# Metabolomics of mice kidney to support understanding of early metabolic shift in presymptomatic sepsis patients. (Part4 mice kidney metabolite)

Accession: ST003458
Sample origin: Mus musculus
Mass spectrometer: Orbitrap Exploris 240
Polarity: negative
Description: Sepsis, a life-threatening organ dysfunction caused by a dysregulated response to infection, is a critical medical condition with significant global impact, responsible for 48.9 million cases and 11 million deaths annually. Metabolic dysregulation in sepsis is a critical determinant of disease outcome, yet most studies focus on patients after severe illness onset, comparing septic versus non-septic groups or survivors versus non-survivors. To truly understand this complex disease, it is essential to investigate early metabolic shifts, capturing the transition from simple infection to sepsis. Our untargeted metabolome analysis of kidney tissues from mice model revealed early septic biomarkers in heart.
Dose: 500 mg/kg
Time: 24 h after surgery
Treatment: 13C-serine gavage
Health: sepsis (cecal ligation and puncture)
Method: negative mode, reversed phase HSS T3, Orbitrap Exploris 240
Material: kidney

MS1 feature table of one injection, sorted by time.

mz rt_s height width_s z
178.978 151 6.9e5 120 -
157.872 151 1.2e5 5 -
199.805 151 1.1e5 13 -
181.995 151 8.9e4 4 -
209.834 151 2.9e5 9 -
197.808 151 2.3e5 13 -
195.811 151 1.8e5 14 -
228.846 151 1.1e5 11 -
148.879 151 1.1e5 25 -
161.850 152 3.1e5 9 1
219.863 152 2.2e5 12 -
187.874 152 2.2e5 10 -
129.867 152 1.8e5 13 -
238.875 152 1.6e5 11 -
189.871 152 1.5e5 9 -
213.873 152 1.3e5 12 -
123.878 152 1.1e5 12 -
133.907 152 1.1e5 25 -
165.844 152 1.1e5 9 -
143.884 152 1.0e5 10 -
116.929 154 2.8e5 14 -
293.885 154 1.0e5 15 -
265.890 154 9.1e4 13 -
275.919 155 9.2e4 15 -
272.958 158 5.7e5 6 1
218.939 158 3.7e5 5 1
228.968 158 3.3e5 6 1
256.894 158 1.6e5 5 -
210.958 158 1.3e5 5 -
275.906 158 1.2e5 5 -
234.934 158 1.2e5 6 -
244.963 158 1.2e5 6 -
256.963 158 1.1e5 5 -
311.883 158 1.0e5 4 -
345.966 159 5.2e5 4 1
309.989 159 4.3e5 4 1
298.906 159 3.3e5 5 -
292.871 159 2.7e5 5 1
381.943 159 2.5e5 4 1
134.865 159 2.3e5 6 -
300.903 159 2.2e5 5 1
217.931 159 2.0e5 4 -
227.960 159 1.7e5 5 -
288.120 159 1.7e5 4 -
262.015 159 1.5e5 5 -
208.910 159 1.4e5 6 -
348.888 159 1.2e5 4 1
385.891 159 1.1e5 4 -
312.911 159 1.0e5 4 -
253.908 159 9.7e4 3 -
290.010 159 9.3e4 5 -
210.907 159 9.2e4 5 -
132.868 159 3.1e5 12 -
250.905 159 9.2e4 5 -
243.062 160 2.3e5 4 1
116.929 164 2.1e5 4 -
256.963 167 2.6e5 3 -
257.819 167 1.6e5 8 -
255.822 167 1.6e5 10 -
273.967 167 1.3e5 4 -
119.908 167 1.3e5 3 -
171.947 167 1.3e5 3 -
262.929 168 5.7e5 4 1
298.906 168 5.5e5 4 1
267.146 168 4.3e5 4 1
158.037 168 3.4e5 4 -
174.041 168 2.9e5 4 1
334.882 168 2.6e5 4 1
264.936 168 2.1e5 4 -
300.912 168 1.8e5 4 1
112.040 168 1.3e5 4 -
176.048 168 1.1e5 3 -
116.929 170 2.8e5 5 -
291.920 172 2.7e5 5 1
310.932 172 2.5e5 5 1
285.931 172 1.6e5 5 1
323.903 172 1.5e5 4 1
365.942 172 1.4e5 6 1
290.136 175 9.3e4 5 -
100.934 176 3.7e5 5 -
129.936 177 5.0e5 11 -
116.929 177 3.3e5 14 -
144.923 177 2.6e5 4 -
173.926 177 1.9e5 20 -
119.908 177 1.5e5 3 -
101.934 177 1.3e5 3 -
115.921 177 9.4e4 3 -
263.071 179 9.3e4 4 -
210.044 181 3.0e5 5 1
100.934 181 7.1e5 4 -
101.941 181 1.8e5 40 -
245.114 184 6.3e5 5 1
311.974 185 2.0e5 5 1
332.031 186 1.8e5 4 -
249.007 186 1.8e5 5 1
322.002 186 1.7e5 4 1
116.929 187 2.6e5 3 -
116.929 189 2.6e5 5 -
68.996 191 5.2e5 14 -
134.865 191 1.5e5 7 -
317.937 191 1.5e5 4 1
250.956 192 6.5e5 5 1
284.926 192 5.1e5 4 1
258.978 192 4.4e5 5 1
162.068 192 3.4e5 5 1
116.035 192 3.1e5 4 1
219.845 192 2.0e5 87 -
320.903 192 2.0e5 4 1
286.933 192 1.7e5 4 -
255.822 192 1.3e5 13 -
118.042 192 1.1e5 5 -
204.960 192 1.1e5 4 -
288.930 192 1.1e5 4 -
246.954 192 1.0e5 4 -
260.985 193 1.7e5 6 -
221.842 193 1.4e5 87 -
116.929 197 3.2e5 14 -
101.934 197 9.5e4 3 -
304.145 197 1.7e5 5 1
249.007 199 9.3e4 5 -
68.996 200 4.3e5 4 -
100.934 202 4.0e5 6 -
68.996 202 4.4e5 2 -
133.907 202 1.2e5 58 -
249.091 203 1.3e5 5 -
227.894 207 6.8e5 57 -
68.996 207 4.2e5 7 -
123.878 207 1.1e5 38 -
219.863 208 2.0e5 56 -
265.890 208 1.2e5 36 -
112.986 208 7.3e5 5 -
223.902 210 1.4e5 56 -
143.884 210 9.3e4 56 -
244.130 211 1.7e5 5 1
85.947 212 1.7e5 20 -
119.908 212 1.6e5 3 -
101.934 212 1.1e5 3 -
115.921 212 9.5e4 5 -
199.899 213 1.9e5 38 -
203.104 213 1.2e5 5 1
275.919 213 1.2e5 35 -
173.093 214 5.1e5 5 1
293.885 214 1.2e5 37 -
68.996 215 4.5e5 13 -
465.787 218 1.2e5 39 -
137.899 218 5.9e5 76 -
188.056 218 1.3e5 5 -
238.875 219 1.5e5 56 -
213.873 219 1.3e5 56 -
123.902 220 1.7e5 56 -
116.929 221 3.5e5 28 -
134.047 222 9.6e4 6 1
197.902 223 5.7e5 56 -
153.913 223 1.6e5 57 -
307.856 223 1.3e5 82 -
656.715 224 1.0e5 35 1
147.030 226 1.2e5 9 -
248.904 226 1.1e5 38 -
244.130 227 6.5e5 5 1
165.005 227 4.5e5 4 1
179.936 227 1.6e5 58 -
303.913 227 1.1e5 36 -
167.021 228 6.7e5 5 1
342.997 230 2.7e5 6 -
596.882 230 1.2e5 6 1
321.015 230 1.2e5 5 1
332.968 230 1.0e5 6 1
68.996 231 7.1e5 13 -
406.104 231 3.6e5 4 1
264.981 231 3.1e5 5 -
231.020 231 2.9e5 4 -
474.092 231 2.7e5 4 1
276.019 231 2.4e5 5 1
428.086 231 2.3e5 4 1
316.109 231 2.0e5 4 1
433.948 231 2.0e5 4 1
254.952 231 1.8e5 6 -
350.070 231 1.6e5 4 1
220.991 231 1.3e5 4 -
265.989 231 1.2e5 4 -
256.949 231 1.1e5 5 -
266.978 231 1.1e5 5 -
284.025 231 1.0e5 4 -
491.194 231 1.0e5 3 -
162.839 232 1.6e5 6 -
389.003 232 1.1e5 6 1
100.934 235 5.5e5 4 -
303.913 235 1.1e5 9 -
119.908 235 9.9e4 7 -
275.919 236 9.8e4 9 1
207.837 237 5.2e5 8 -
205.840 237 5.1e5 8 -
187.874 237 1.8e5 8 -
219.863 237 1.8e5 9 -
213.873 237 1.1e5 8 -
163.847 238 2.0e5 8 -
161.850 238 2.0e5 8 -
209.834 238 1.7e5 8 -
238.875 238 1.3e5 9 -
189.871 238 1.2e5 9 -
116.929 238 2.8e5 7 -
144.923 238 1.7e5 7 -
293.885 238 1.2e5 8 -
265.890 238 1.1e5 8 -
163.941 240 2.3e5 77 -
511.792 240 1.4e5 56 -
336.859 240 1.1e5 58 -
348.859 241 2.3e5 43 -
353.060 241 2.4e5 6 1
304.869 241 2.4e5 14 1
399.065 241 1.5e5 6 1
606.944 241 1.2e5 6 1
275.044 242 3.9e5 5 -
494.217 242 3.1e5 4 1
331.078 242 2.5e5 5 1
448.212 242 1.3e5 4 1
265.015 242 1.3e5 6 -
294.088 242 1.2e5 4 -
277.041 242 1.1e5 6 -
267.012 242 1.1e5 6 -
283.077 242 1.0e5 5 -
298.050 242 9.1e4 5 -
426.230 243 7.3e5 3 1
379.218 243 3.3e5 3 -
286.081 243 2.9e5 5 1
241.083 243 2.9e5 4 -
444.011 243 2.3e5 5 1
425.224 243 2.1e5 3 -
187.109 243 2.0e5 4 1
336.235 243 1.7e5 3 1
370.195 243 1.5e5 3 1
521.382 243 1.4e5 3 1
276.052 243 1.3e5 3 -
231.054 243 1.1e5 5 -
136.910 243 9.0e4 35 -
284.066 243 2.7e5 4 -
100.934 245 3.8e5 6 -
132.868 246 2.3e5 12 -
134.865 246 1.7e5 12 -
155.874 246 1.1e5 24 -
239.903 246 9.8e4 82 -
163.847 247 1.6e5 6 -
189.871 247 9.5e4 6 -
205.840 248 4.0e5 6 -
207.837 248 3.7e5 6 -
123.902 248 1.8e5 27 -
219.863 248 1.7e5 6 -
238.875 248 1.3e5 6 -
293.885 248 1.1e5 6 -
275.919 248 9.3e4 6 -
116.929 248 2.7e5 8 -
303.913 248 9.5e4 6 -
213.918 249 8.9e4 3 -
342.997 250 2.9e5 3 -
101.941 250 1.9e5 48 -
143.935 250 1.7e5 66 -
389.003 250 1.4e5 3 1
370.161 250 1.4e5 5 -
254.952 250 1.4e5 8 -
596.882 250 1.3e5 8 1
256.949 250 9.5e4 8 -
166.051 250 3.5e5 5 1
264.981 250 3.4e5 8 -
321.015 250 2.4e5 7 -
216.099 250 1.9e5 5 1
266.978 250 1.2e5 8 -
306.080 251 1.5e5 5 1
103.920 251 1.4e5 7 -
681.971 251 1.3e5 7 1
130.087 252 1.4e5 5 -
255.960 252 1.3e5 5 -
489.198 252 1.2e5 4 1
89.941 252 1.1e5 7 -
222.988 252 1.0e5 6 -
377.089 252 1.0e5 7 -
350.070 252 4.8e5 5 1
433.948 252 4.4e5 7 1
358.103 252 4.2e5 5 1
576.283 252 3.8e5 4 1
284.025 252 3.7e5 5 1
852.300 252 3.1e5 4 1
559.181 252 2.3e5 5 1
377.151 252 2.2e5 5 1
363.107 252 1.7e5 5 -
404.109 252 1.7e5 5 1
519.038 252 1.6e5 4 1
317.021 252 1.6e5 5 1
481.165 252 1.5e5 4 1
213.010 252 1.0e5 5 -
937.389 252 1.0e5 4 1
248.023 252 9.1e4 5 -
265.989 253 4.5e5 5 1
220.991 253 3.4e5 6 -
608.121 253 1.2e5 5 1
387.943 253 1.0e5 7 1
314.114 253 9.6e4 5 -
421.948 253 9.1e4 7 -
89.024 254 7.2e5 20 -
428.086 254 3.3e5 7 1
219.081 254 2.0e5 4 -
403.087 254 1.4e5 3 1
273.015 254 1.3e5 7 -
317.998 254 1.2e5 3 1
474.092 254 5.2e5 7 1
235.076 254 1.2e5 4 -
287.987 254 1.0e5 3 -
126.881 255 1.1e5 8 -
332.968 255 9.6e4 3 -
205.840 255 9.1e4 3 -
352.013 256 9.1e4 4 -
233.930 257 1.9e5 10 1
360.062 257 1.6e5 4 1
206.973 258 6.5e5 10 -
178.978 258 6.0e5 10 -
274.973 258 3.8e5 3 1
234.956 258 2.9e5 3 -
130.051 258 2.6e5 3 -
279.954 258 2.3e5 3 1
138.041 258 1.8e5 3 -
264.945 258 1.4e5 4 -
325.959 258 1.3e5 3 1
239.903 258 1.3e5 10 -
136.028 258 1.3e5 3 -
88.040 258 9.4e4 3 -
117.019 259 7.1e5 3 1
286.189 259 2.6e5 3 1
261.942 259 1.3e5 4 -
73.030 259 1.2e5 3 -
241.884 260 2.1e5 3 1
251.913 260 1.5e5 3 1
359.157 260 9.8e4 3 -
175.025 261 6.0e5 4 1
227.894 261 3.1e5 10 1
157.014 261 2.7e5 4 1
226.021 261 1.6e5 4 -
197.902 261 1.7e5 10 -
229.874 261 1.5e5 9 -
221.843 261 1.0e5 6 -
215.869 262 5.9e5 5 -
125.873 262 5.6e5 5 1
217.866 262 3.8e5 6 1
205.840 262 2.1e5 4 -
207.837 262 2.0e5 4 -
219.845 262 1.6e5 6 -
163.847 262 9.1e4 4 -
352.101 262 9.0e4 3 -
162.839 263 2.3e5 5 -
160.842 263 2.2e5 5 -
192.981 263 1.7e5 3 -
197.808 263 1.1e5 4 -
137.036 263 4.0e5 3 -
306.955 263 2.5e5 3 -
270.979 263 1.9e5 3 -
341.984 264 2.8e5 3 1
332.060 264 2.2e5 3 -
116.035 264 1.9e5 3 -
200.056 264 1.9e5 3 1
489.106 264 1.8e5 2 -
116.929 264 1.5e5 4 -
352.013 264 1.5e5 3 -
315.204 264 1.2e5 3 -
435.246 265 5.3e5 2 -
331.112 265 3.4e5 3 -
244.130 265 2.2e5 3 -
362.042 265 1.7e5 3 1
317.044 265 1.3e5 3 -
376.080 265 1.2e5 3 -
487.082 265 1.1e5 3 -
157.931 265 1.0e5 4 -
187.109 265 7.0e5 3 -
191.056 265 3.2e5 3 -
325.997 265 3.1e5 3 1
461.065 265 3.0e5 3 1
506.063 265 2.7e5 3 -
460.057 265 2.3e5 3 -
232.931 265 2.3e5 5 1
191.020 265 2.2e5 4 -
367.000 265 2.1e5 3 -
483.928 265 2.1e5 3 1
220.129 265 2.0e5 3 -
188.941 265 2.0e5 4 1
596.134 265 1.9e5 3 -
451.037 265 1.5e5 3 -
632.179 265 1.5e5 3 -
383.123 265 1.5e5 3 -
497.110 265 1.3e5 3 -
358.047 265 1.3e5 3 -
229.937 265 1.1e5 5 -
143.952 265 9.2e4 5 -
336.168 266 5.8e5 3 1
302.136 266 4.1e5 3 -
582.280 266 4.1e5 3 1
324.989 266 3.8e5 5 -
279.072 266 2.2e5 2 -
305.939 266 1.3e5 3 -
315.968 266 1.0e5 3 -
216.051 267 1.1e5 3 -
205.065 267 2.6e5 3 -
231.099 267 1.5e5 4 -
653.317 268 2.8e5 3 -
